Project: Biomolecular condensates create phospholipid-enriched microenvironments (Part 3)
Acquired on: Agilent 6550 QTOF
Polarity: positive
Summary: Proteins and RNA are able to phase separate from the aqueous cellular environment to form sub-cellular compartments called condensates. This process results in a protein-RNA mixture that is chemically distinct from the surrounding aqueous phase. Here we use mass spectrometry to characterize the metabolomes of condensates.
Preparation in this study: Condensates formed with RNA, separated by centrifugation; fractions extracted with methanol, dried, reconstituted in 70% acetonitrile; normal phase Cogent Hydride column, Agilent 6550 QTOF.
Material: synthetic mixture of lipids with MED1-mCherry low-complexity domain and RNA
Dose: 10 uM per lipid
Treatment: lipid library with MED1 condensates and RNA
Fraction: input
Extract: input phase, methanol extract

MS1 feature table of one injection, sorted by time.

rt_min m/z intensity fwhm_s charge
9.04 353.235 2.7e4 112 -
9.04 470.144 2.4e4 11 -
9.04 835.588 1.0e4 16 2
9.04 278.209 7.2e3 38 -
9.04 265.186 7.1e3 29 -
9.04 372.345 7.0e3 9 -
9.04 252.159 6.6e3 34 -
9.04 399.284 6.1e3 4 -
9.04 197.119 5.7e3 32 -
9.04 258.209 5.5e3 16 -
9.04 292.272 5.3e3 12 -
9.06 315.228 1.6e4 27 -
9.06 369.310 1.6e4 33 -
9.06 208.134 1.0e4 40 -
9.06 72.044 8.4e3 32 -
9.06 267.228 6.9e3 35 -
9.06 228.232 6.8e3 32 -
9.06 727.001 6.0e3 7 -
9.06 155.107 5.5e3 17 -
9.06 201.149 5.2e3 21 -
9.06 372.002 5.1e3 13 -
9.06 398.357 5.0e3 15 -
9.06 346.255 5.0e3 17 -
9.06 295.262 5.0e3 5 -
9.06 151.087 4.8e3 17 -
9.07 235.057 1.8e4 14 -
9.07 250.093 1.7e4 22 -
9.07 266.128 9.1e3 14 -
9.07 267.205 7.6e3 13 -
9.07 725.004 6.8e3 7 -
9.07 251.132 6.4e3 16 -
9.07 367.258 5.7e3 21 -
9.07 290.284 5.6e3 14 -
9.07 264.237 5.0e3 15 -
9.09 703.021 2.0e4 12 1
9.09 285.215 1.7e4 70 -
9.09 301.218 1.6e4 9 -
9.09 674.463 1.4e4 49 -
9.09 257.182 1.2e4 40 -
9.09 707.018 1.2e4 12 1
9.09 298.206 7.8e3 34 -
9.09 794.635 5.4e3 29 -
9.09 191.106 5.4e3 8 -
9.09 236.200 5.0e3 28 -
9.09 455.418 4.7e3 18 -
9.11 224.128 2.5e4 89 -
9.11 346.332 1.4e4 14 -
9.11 429.331 9.1e3 36 -
9.11 306.078 8.3e3 8 -
9.11 300.245 7.6e3 13 -
9.11 328.282 7.4e3 17 -
9.11 347.333 6.4e3 9 -
9.11 230.143 6.4e3 33 -
9.11 133.069 6.4e3 28 -
9.11 357.204 4.9e3 7 -
9.11 373.238 4.8e3 9 -
9.11 367.321 4.6e3 6 -
9.12 185.093 2.5e4 16 -
9.12 239.158 1.6e4 13 -
9.12 259.191 1.0e4 8 -
9.12 483.415 6.3e3 30 -
9.12 166.092 6.1e3 28 -
9.12 214.122 4.9e3 18 -
9.12 650.440 4.5e3 4 -
9.14 575.551 2.0e4 14 1
9.14 641.109 1.9e4 17 1
9.14 523.024 8.0e3 5 -
9.14 258.242 7.7e3 13 -
9.14 469.399 7.0e3 33 -
9.14 331.222 6.6e3 30 -
9.14 276.268 6.0e3 27 -
9.14 281.176 5.9e3 24 -
9.14 358.226 4.6e3 9 -
9.16 701.022 2.3e4 12 1
9.16 327.260 2.0e4 74 -
9.16 395.256 1.3e4 43 -
9.16 411.359 1.1e4 40 -
9.16 221.147 1.1e4 15 -
9.16 524.023 8.7e3 9 2
9.16 194.154 6.0e3 32 -
9.16 218.138 5.6e3 24 -
9.16 444.173 5.5e3 5 -
9.16 231.176 5.2e3 14 -
9.16 279.205 5.0e3 11 -
9.17 922.010 1.5e4 70 -
9.17 350.244 1.5e4 42 -
9.17 264.196 1.3e4 25 -
9.17 561.534 1.3e4 14 1
9.17 1047.035 1.0e4 12 1
9.17 415.316 9.7e3 38 -
9.17 796.991 9.3e3 13 -
9.17 296.209 8.4e3 25 -
9.17 1045.037 8.2e3 10 1
9.17 231.158 6.6e3 34 -
9.17 698.528 4.8e3 4 -
9.19 411.286 2.9e4 107 -
9.19 559.520 2.7e4 14 1
9.19 573.536 2.0e4 15 1
9.19 794.996 1.1e4 13 -
9.19 245.177 6.9e3 23 -
9.19 664.458 5.9e3 16 -
9.19 344.262 5.8e3 16 -
9.19 256.192 5.4e3 10 -
9.19 471.379 5.2e3 13 -
9.19 216.160 5.2e3 18 -
9.21 220.169 1.7e4 66 -
9.21 401.263 1.6e4 15 2
9.21 359.253 1.2e4 38 -
9.21 401.300 1.2e4 36 -
9.21 154.123 8.0e3 26 -
9.21 214.145 7.5e3 34 -
9.21 219.174 7.0e3 35 -
9.21 814.502 6.9e3 7 -
9.21 332.317 6.4e3 10 -
9.21 502.483 6.2e3 9 -
9.21 203.148 6.0e3 24 -
9.21 441.402 5.9e3 27 -
9.21 345.277 5.7e3 14 -
9.21 747.480 5.6e3 16 -
9.22 371.000 3.1e4 18 -
9.22 784.491 2.9e4 17 1
9.22 355.296 2.0e4 42 -
9.22 385.306 1.9e4 49 -
9.22 352.053 9.4e3 8 -
9.22 381.240 8.5e3 35 -
9.22 215.166 6.9e3 34 -
9.22 279.269 6.3e3 35 -
9.22 111.044 6.2e3 6 -
9.22 723.004 5.9e3 11 -
9.22 386.320 5.6e3 8 -
9.22 145.098 5.2e3 10 -
9.22 469.433 5.1e3 15 -
9.22 400.328 5.1e3 8 -
9.22 196.048 4.9e3 17 -
9.22 235.132 4.8e3 8 -
9.24 370.259 2.0e4 82 -
9.24 357.275 2.0e4 67 -
9.24 719.010 1.9e4 16 1
9.24 301.213 1.8e4 66 -
9.24 446.260 1.8e4 9 -
9.24 383.328 1.7e4 57 -
9.24 339.230 1.6e4 48 -
9.24 384.258 1.5e4 45 -
9.24 372.996 1.1e4 17 -
9.24 273.180 8.6e3 37 -
9.24 675.468 8.2e3 37 -
9.24 194.118 7.3e3 34 -
9.24 372.311 7.2e3 7 -
9.24 359.290 7.1e3 26 -
9.24 169.123 5.0e3 7 -
9.26 313.244 2.0e4 79 -
9.26 299.231 1.8e4 68 -
9.26 369.313 1.8e4 32 -
9.26 474.269 1.7e4 64 -
9.26 249.073 1.1e4 16 -
9.26 357.309 1.0e4 29 -
9.26 262.105 9.4e3 14 -
9.26 385.339 9.0e3 35 -
9.26 356.312 7.8e3 12 -
9.26 413.371 7.5e3 34 -
9.26 383.357 6.8e3 7 -
9.26 242.178 6.5e3 29 -
9.26 342.292 6.3e3 8 -
9.26 429.367 6.1e3 27 -
9.26 411.390 5.7e3 10 -
9.26 442.193 5.6e3 6 -
9.26 400.337 5.4e3 16 -
9.26 485.431 5.3e3 11 -
9.26 398.353 4.8e3 8 -
9.26 151.087 4.2e3 8 -
9.27 533.503 2.3e4 12 1
9.27 345.238 1.0e4 36 -
9.27 367.224 9.0e3 36 -
9.27 261.167 7.6e3 34 -
9.27 363.321 7.6e3 33 -
9.27 211.169 6.4e3 32 -
9.27 857.601 6.2e3 8 2
9.27 387.321 6.1e3 31 -
9.27 401.337 5.9e3 20 -
9.27 317.207 5.4e3 32 -
9.27 453.402 5.3e3 16 -
9.27 694.021 5.1e3 13 -
9.27 214.122 4.8e3 6 -
9.27 419.087 4.8e3 7 -
9.27 436.319 4.8e3 23 -
9.27 850.651 4.6e3 8 -
9.29 721.507 2.4e4 63 1
9.29 164.092 2.3e4 8 -
9.29 343.259 1.8e4 57 -
9.29 371.288 1.8e4 67 -
9.29 833.655 1.3e4 39 1
9.29 397.343 1.3e4 31 -
9.29 262.180 1.2e4 32 -
9.29 715.491 1.0e4 26 1
9.29 261.143 9.6e3 8 -
9.29 425.374 9.1e3 20 -
9.29 468.967 8.4e3 18 -
9.29 543.488 8.1e3 8 -
9.29 427.384 7.3e3 34 -
9.29 180.138 6.2e3 31 -
